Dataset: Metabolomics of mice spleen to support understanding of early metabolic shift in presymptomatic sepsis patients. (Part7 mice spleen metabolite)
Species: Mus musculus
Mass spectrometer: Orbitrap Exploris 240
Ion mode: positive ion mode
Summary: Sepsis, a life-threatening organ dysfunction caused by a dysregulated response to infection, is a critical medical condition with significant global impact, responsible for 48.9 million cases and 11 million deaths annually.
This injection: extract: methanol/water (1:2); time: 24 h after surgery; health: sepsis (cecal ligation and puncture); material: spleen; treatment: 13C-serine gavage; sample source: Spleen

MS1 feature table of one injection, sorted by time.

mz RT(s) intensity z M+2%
359.229 321 2.2e6 - -
776.462 321 2.2e6 2 -
362.086 321 1.7e6 - -
292.169 321 1.5e6 - -
373.256 321 1.4e6 - -
363.753 321 1.3e6 2 -
391.183 321 1.3e6 - -
297.108 321 1.3e6 - -
501.267 321 9.9e5 - -
311.124 321 9.6e5 - -
389.251 321 9.0e5 - -
293.113 321 7.9e5 - -
235.658 321 7.5e5 - -
347.192 321 7.0e5 - -
350.219 321 6.0e5 1 -
389.203 321 5.3e5 - -
391.236 321 5.3e5 - -
403.253 321 4.9e5 - -
385.256 321 4.8e5 1 -
397.220 321 4.3e5 - -
428.287 321 4.2e5 - -
452.740 321 3.8e5 - -
724.432 321 3.4e5 - -
588.813 321 3.3e5 - -
417.198 321 3.0e5 - -
388.985 321 3.0e5 - -
267.643 322 3.3e6 2 -
201.123 322 2.9e6 1 -
534.278 322 2.7e6 1 16
316.127 322 1.9e6 - -
279.134 322 1.8e6 - -
294.689 322 1.2e6 - -
373.281 322 1.0e6 - -
572.324 322 1.0e6 3 -
594.686 322 9.7e5 3 -
782.416 322 7.7e5 - -
470.309 322 6.9e5 - -
429.495 322 6.1e5 - -
556.260 322 5.1e5 - -
130.086 322 4.7e5 - -
429.746 322 4.4e5 - -
375.260 322 3.7e5 - -
520.772 322 2.6e6 2 -
499.239 322 2.5e6 1 -
531.176 322 9.5e5 - -
290.171 322 8.8e5 - -
275.125 322 7.4e5 - -
266.092 322 5.6e5 - -
451.787 322 5.1e5 - -
389.238 322 4.3e5 - -
411.188 322 4.0e5 - -
90.055 322 4.0e5 - -
363.689 322 4.0e5 - -
203.139 322 3.5e5 - -
285.091 322 3.3e5 - -
565.761 323 9.6e5 2 -
442.277 323 9.4e5 1 -
491.609 323 3.3e5 3 -
353.216 323 3.2e5 - -
338.202 323 3.1e5 - -
354.214 323 3.0e5 - -
366.214 324 1.3e6 - -
524.767 324 7.6e5 2 -
348.177 324 5.0e5 - -
459.256 324 4.7e5 - -
271.182 324 3.8e5 - -
485.278 324 3.4e5 - -
411.225 324 3.3e6 2 -
359.265 324 2.0e6 - -
490.786 324 1.5e6 2 -
517.262 324 1.1e6 - -
683.876 324 9.5e5 2 -
455.262 324 8.2e5 2 -
584.297 324 7.5e5 2 -
456.252 324 6.8e5 3 -
375.235 324 6.3e5 - -
359.241 324 4.7e5 - -
485.359 325 1.2e6 1 -
336.711 325 5.8e5 - -
286.176 325 4.6e5 - -
388.220 325 4.1e5 - -
599.328 325 3.2e5 2 -
345.250 326 2.0e6 1 -
282.142 326 1.9e6 - -
278.117 326 1.8e6 - -
343.198 326 5.7e5 - -
161.092 326 5.4e5 - -
144.066 326 4.8e5 - -
548.317 326 3.4e5 3 -
546.987 326 1.0e6 3 -
349.659 326 9.8e5 2 -
393.250 326 8.1e5 - -
583.284 326 7.7e5 - -
388.255 326 6.1e5 - -
235.111 326 5.7e5 - -
819.979 326 5.5e5 2 -
656.587 326 5.2e5 - -
706.623 326 5.1e5 - -
820.231 326 5.0e5 2 -
656.387 326 4.9e5 - -
